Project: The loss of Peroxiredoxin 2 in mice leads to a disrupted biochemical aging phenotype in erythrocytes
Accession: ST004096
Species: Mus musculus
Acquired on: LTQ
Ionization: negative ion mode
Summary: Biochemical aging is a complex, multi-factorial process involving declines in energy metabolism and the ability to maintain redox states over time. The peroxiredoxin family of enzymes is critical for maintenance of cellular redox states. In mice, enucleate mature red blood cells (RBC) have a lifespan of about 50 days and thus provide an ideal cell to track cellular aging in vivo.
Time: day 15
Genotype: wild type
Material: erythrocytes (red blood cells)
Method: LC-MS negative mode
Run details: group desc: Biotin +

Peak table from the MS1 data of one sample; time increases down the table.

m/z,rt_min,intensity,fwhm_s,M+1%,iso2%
488.1,4.55,1.1e3,3,-,-
413.9,4.55,1.1e3,3,-,-
710.4,4.55,9.7e2,3,-,-
435.4,4.55,9.7e2,3,-,-
502.1,4.56,2.5e3,4,-,-
395.9,4.56,2.1e3,13,-,-
522.2,4.56,1.3e3,3,-,-
441.4,4.56,1.2e3,4,-,-
415.6,4.56,1.2e3,5,-,-
353.4,4.56,1.0e3,5,-,-
689.0,4.56,9.9e2,5,-,-
578.0,4.57,4.2e3,6,36,15
324.4,4.57,1.2e3,5,-,-
428.4,4.57,1.1e3,4,-,-
609.2,4.57,1.1e3,2,-,-
429.6,4.57,1.0e3,3,-,-
174.3,4.57,8.8e3,2,-,-
546.2,4.57,3.2e3,4,-,-
285.3,4.57,2.1e3,15,-,-
272.6,4.57,2.0e3,5,-,-
380.2,4.57,1.4e3,3,-,-
688.5,4.57,1.4e3,3,-,-
586.2,4.57,1.3e3,5,-,-
520.5,4.57,1.3e3,7,-,-
469.1,4.57,1.2e3,2,-,-
549.0,4.57,1.2e3,2,-,-
487.5,4.57,1.2e3,3,-,-
384.9,4.57,1.2e3,5,-,-
457.2,4.58,3.6e3,3,-,-
309.0,4.58,1.8e3,9,-,-
436.7,4.58,1.4e3,7,-,-
378.8,4.58,1.3e3,4,-,-
266.6,4.58,1.2e3,3,-,-
616.1,4.58,1.0e3,2,-,-
602.1,4.58,9.6e2,3,-,-
362.6,4.59,1.7e3,5,-,-
235.1,4.59,1.6e3,10,-,-
476.6,4.59,1.5e3,4,-,-
473.0,4.59,1.2e3,5,-,-
453.7,4.59,1.1e3,9,-,-
355.4,4.59,1.1e3,7,-,-
577.5,4.59,1.0e3,4,-,-
311.2,4.60,4.6e3,3,-,-
239.1,4.60,3.7e3,3,-,-
250.2,4.60,1.7e3,5,-,-
539.9,4.60,1.3e3,3,-,-
518.2,4.60,1.0e3,13,-,-
299.3,4.60,4.2e3,4,-,-
476.2,4.60,1.8e3,4,-,-
398.5,4.60,1.6e3,4,-,-
346.0,4.60,1.3e3,5,-,-
413.5,4.60,1.2e3,3,-,-
589.4,4.60,1.1e3,4,-,-
394.8,4.60,1.1e3,4,-,-
625.1,4.60,1.0e3,4,-,-
322.8,4.60,1.0e3,3,-,-
477.8,4.60,1.0e3,4,-,-
534.3,4.60,1.0e3,11,-,-
391.0,4.60,9.9e2,5,-,-
673.0,4.61,3.4e3,3,29,-
252.8,4.61,3.0e3,2,-,-
308.6,4.61,1.4e3,10,-,-
481.1,4.61,1.2e3,4,-,-
621.9,4.61,1.1e3,2,-,-
321.4,4.61,1.1e3,3,-,-
346.4,4.61,1.0e3,5,-,-
212.2,4.62,4.2e3,6,-,-
502.5,4.62,2.6e3,21,-,-
622.6,4.62,1.5e3,3,-,-
430.4,4.62,1.4e3,3,-,-
374.3,4.62,1.3e3,4,-,-
409.2,4.62,1.3e3,2,-,-
478.7,4.62,1.2e3,5,-,-
873.3,4.62,1.1e3,4,-,-
343.4,4.62,1.1e3,4,-,-
262.1,4.63,3.4e3,2,-,-
287.0,4.63,1.8e3,12,-,-
263.1,4.63,1.2e3,8,-,-
424.0,4.63,1.2e3,4,-,-
575.3,4.63,1.1e3,5,-,-
419.8,4.63,1.0e3,5,-,-
608.0,4.63,1.0e3,5,-,-
433.1,4.63,1.0e3,5,-,-
418.0,4.64,3.2e3,2,-,-
416.5,4.64,1.3e3,5,-,-
204.0,4.64,1.1e3,10,-,-
357.8,4.64,1.1e3,8,-,-
307.0,4.64,9.9e2,3,-,-
329.5,4.64,3.0e3,3,-,-
327.4,4.64,2.0e3,4,-,-
342.5,4.64,1.2e3,8,-,-
303.2,4.64,1.2e3,5,-,-
572.4,4.64,1.2e3,3,-,-
498.6,4.64,1.2e3,3,-,-
569.7,4.64,1.1e3,8,-,-
405.4,4.64,1.0e3,2,-,-
815.9,4.64,1.0e3,3,-,-
328.6,4.65,7.4e3,2,-,-
858.9,4.65,3.3e3,2,-,-
314.6,4.65,2.4e3,4,-,-
604.2,4.65,1.1e3,6,-,-
386.4,4.65,1.0e3,5,-,-
650.6,4.65,1.0e3,3,-,-
490.1,4.65,9.8e2,4,-,-
377.1,4.66,8.1e3,2,21,10
586.6,4.66,3.8e3,2,-,-
460.6,4.66,3.0e3,3,-,-
376.5,4.66,2.8e3,3,-,-
478.2,4.66,1.8e3,1,-,-
651.7,4.66,1.7e3,4,-,-
481.9,4.66,1.7e3,4,-,-
326.5,4.66,1.6e3,6,-,-
566.6,4.66,1.6e3,2,42,-
474.8,4.66,1.4e3,5,-,-
482.9,4.66,1.4e3,5,-,-
503.5,4.66,1.3e3,4,-,-
510.2,4.66,1.3e3,3,-,-
354.6,4.66,1.2e3,5,-,-
565.8,4.66,1.2e3,3,-,-
616.7,4.66,1.2e3,3,-,-
512.5,4.66,1.1e3,7,-,-
338.0,4.66,1.0e3,4,-,-
541.0,4.66,1.0e3,8,-,-
367.8,4.66,9.8e2,5,-,-
684.4,4.66,9.7e2,5,-,-
250.2,4.67,2.0e3,5,-,-
460.2,4.67,1.9e3,3,-,-
386.8,4.67,1.7e3,9,-,-
338.8,4.67,1.7e3,6,-,-
156.2,4.67,1.5e3,5,-,-
372.8,4.67,1.5e3,7,-,-
542.7,4.67,1.5e3,4,-,-
315.5,4.67,1.3e3,7,-,-
426.4,4.67,1.3e3,6,-,-
266.4,4.67,6.6e3,3,-,-
479.5,4.67,1.7e3,3,-,-
341.1,4.67,1.7e3,13,-,-
272.3,4.67,1.4e3,5,-,-
606.3,4.67,1.2e3,4,-,-
595.1,4.67,1.1e3,3,-,-
348.9,4.67,1.1e3,1,-,-
624.2,4.67,1.1e3,4,-,-
446.1,4.67,1.0e3,3,-,-
522.8,4.67,1.0e3,4,-,-
550.5,4.67,9.8e2,5,-,-
265.4,4.68,3.5e3,3,-,-
434.4,4.68,1.5e3,4,-,-
681.3,4.68,1.2e3,5,-,-
700.2,4.68,1.2e3,5,-,-
670.5,4.68,1.2e3,5,-,-
520.7,4.68,1.2e3,3,-,-
732.2,4.68,1.2e3,2,-,-
399.7,4.68,1.1e3,9,-,-
413.1,4.68,1.1e3,5,-,-
323.0,4.68,1.0e3,4,-,-
558.0,4.68,1.0e3,10,-,-
288.8,4.69,8.0e3,2,17,-
429.4,4.69,1.8e3,3,-,-
303.7,4.69,1.5e3,4,-,-
446.8,4.69,1.4e3,4,-,-
461.6,4.69,1.4e3,8,-,-
504.9,4.69,1.4e3,4,-,-
671.2,4.69,1.3e3,4,-,-
414.9,4.69,1.2e3,8,-,-
418.7,4.70,3.2e3,8,-,-
764.5,4.70,1.7e3,3,-,-
196.1,4.70,1.6e3,5,-,-
335.5,4.70,1.5e3,7,-,-
501.7,4.70,1.5e3,5,-,-
698.0,4.70,1.1e3,3,-,-
228.3,4.70,4.6e3,5,-,-
455.7,4.70,1.3e3,7,-,-
585.8,4.70,1.3e3,6,-,-
547.2,4.70,1.2e3,2,-,-
481.3,4.70,1.2e3,5,-,-
637.0,4.70,1.1e3,5,-,-
564.8,4.70,9.9e2,4,-,-
524.1,4.71,5.6e3,2,33,26
272.9,4.71,2.1e3,9,-,-
217.1,4.71,1.8e3,7,-,-
395.1,4.71,1.3e3,3,-,-
463.4,4.71,1.1e3,4,-,-
608.9,4.71,1.1e3,3,51,-
548.2,4.71,1.0e3,7,-,-
374.9,4.72,3.4e3,2,38,-
504.3,4.72,3.4e3,2,-,-
523.3,4.72,1.5e3,4,-,-
518.6,4.72,1.2e3,6,-,-
497.0,4.72,1.2e3,3,-,-
470.3,4.72,1.2e3,3,-,-
385.0,4.72,1.1e3,4,-,-
469.1,4.72,1.0e3,4,-,-
408.9,4.72,9.8e2,5,-,-
391.9,4.72,9.7e2,3,-,-
356.6,4.73,4.1e3,15,-,-
192.2,4.73,3.3e3,3,-,-
128.2,4.73,2.1e3,15,-,-
406.9,4.73,1.6e3,4,-,-
666.1,4.73,1.4e3,2,62,-
517.7,4.73,1.3e3,2,-,-
